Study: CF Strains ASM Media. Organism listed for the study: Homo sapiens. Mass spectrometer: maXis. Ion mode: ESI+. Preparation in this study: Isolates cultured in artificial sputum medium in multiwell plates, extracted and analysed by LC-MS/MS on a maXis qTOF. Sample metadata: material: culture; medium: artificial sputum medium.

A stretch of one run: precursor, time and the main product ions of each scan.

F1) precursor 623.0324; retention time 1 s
186.965 13
290.926 16
331.956 20
352.938 13
393.970 15
411.985 15
413.978 19
415.975 31
475.992 21
477.988 28
540.007 100
541.011 18
558.024 21
623.033 88

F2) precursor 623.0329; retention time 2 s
287.949 34
289.937 13
309.942 16
332.933 17
351.960 13
415.967 15
455.988 20
475.995 19
477.992 32
540.008 90
540.125 13
558.018 52
621.474 13
623.036 100

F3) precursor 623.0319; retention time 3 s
393.969 34
395.958 24
413.970 25
415.974 23
455.989 43
457.987 21
475.998 31
477.988 77
478.987 22
540.009 100
542.027 21
558.016 32
559.014 22
623.033 86

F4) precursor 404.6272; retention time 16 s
96.907 18
112.069 11
112.881 100
114.876 27
164.907 11
212.807 12
214.961 9
226.833 9
228.780 10
231.909 9
257.129 11
338.096 12
368.024 10
370.028 10

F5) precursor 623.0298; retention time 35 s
268.919 17
289.942 18
291.937 18
329.956 15
371.964 16
413.973 26
415.969 14
455.994 19
476.003 17
477.993 44
499.141 14
540.004 69
558.013 44
623.030 100

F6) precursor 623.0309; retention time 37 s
248.982 19
331.952 18
333.953 16
351.956 18
371.969 17
414.970 16
455.988 38
457.980 20
475.987 18
477.988 54
540.006 65
541.012 16
558.012 32
623.031 100

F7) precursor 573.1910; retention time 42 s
130.089 9
136.062 18
205.079 10
219.124 8
226.068 16
229.123 8
259.069 9
268.093 12
271.993 8
298.089 100
301.117 9
387.181 9
402.179 10
460.762 8

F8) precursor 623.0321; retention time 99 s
212.125 14
393.973 26
413.974 16
415.972 20
453.003 12
455.985 24
475.993 26
477.992 20
478.998 16
540.002 76
541.002 29
558.012 23
619.338 15
623.030 100

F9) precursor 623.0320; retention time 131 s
186.969 16
289.939 28
329.955 19
351.955 27
371.970 19
393.973 42
455.984 20
457.986 19
475.994 23
477.990 36
540.004 96
541.010 20
558.014 35
623.036 100

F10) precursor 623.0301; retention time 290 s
167.118 22
191.087 29
248.058 22
329.872 22
331.953 29
352.024 23
395.960 25
413.974 25
457.978 31
475.994 34
477.993 30
478.996 27
540.011 78
623.030 100

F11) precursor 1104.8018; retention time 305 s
498.947 9
540.906 9
542.909 19
545.799 10
560.901 22
561.902 12
562.897 100
563.008 10
563.901 15
564.902 38
565.895 22
566.893 10
579.891 9
999.860 10

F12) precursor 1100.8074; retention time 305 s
227.969 16
264.198 14
378.097 14
517.309 14
540.914 42
541.012 16
541.683 17
542.918 40
560.901 51
561.920 20
562.896 100
563.905 29
564.894 39
565.889 13
